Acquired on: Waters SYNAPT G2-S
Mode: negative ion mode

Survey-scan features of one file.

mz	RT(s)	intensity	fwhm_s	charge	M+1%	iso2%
272.045	251	4.4e2	7	-	-	-
824.380	252	1.8e3	5	-	-	-
227.140	252	1.5e3	17	1	11	-
206.046	252	1.0e3	7	-	-	-
846.361	252	9.7e2	3	-	-	-
162.056	252	7.2e2	7	-	-	-
178.051	252	6.0e2	8	-	-	-
296.082	255	4.7e3	5	1	19	-
342.088	255	2.8e3	6	1	17	-
340.150	255	6.8e2	8	-	-	-
528.282	255	5.0e2	10	-	-	-
168.990	256	1.2e3	17	-	-	-
518.870	256	6.2e2	17	-	-	-
238.932	256	5.3e2	6	-	-	-
378.918	257	1.4e3	133	-	-	-
412.221	257	4.5e2	12	-	-	-
211.018	259	3.5e3	14	-	-	-
403.183	259	4.4e2	9	-	-	-
256.062	261	2.2e3	7	-	-	-
493.196	261	1.4e3	4	-	-	-
272.021	261	1.1e3	12	-	-	-
188.075	261	8.2e2	6	-	-	-
753.342	261	7.6e2	4	-	-	-
293.078	262	2.5e3	6	1	18	-
261.034	262	1.3e3	5	-	-	-
727.408	262	6.2e2	6	-	-	-
446.165	263	7.4e2	5	-	-	-
406.173	263	6.9e2	7	1	37	-
342.167	263	6.6e2	8	-	-	-
229.120	263	4.5e2	9	-	-	-
368.975	263	4.5e2	11	-	-	-
424.183	264	1.2e3	11	-	-	-
513.341	264	7.1e2	9	1	36	-
406.170	264	5.5e2	16	-	-	-
150.916	264	5.1e2	66	-	-	-
520.215	266	7.5e2	5	-	-	-
465.234	266	5.6e2	5	-	-	-
393.077	266	4.9e2	11	-	-	-
500.235	267	1.4e3	7	1	26	-
415.160	267	6.1e2	7	-	-	-
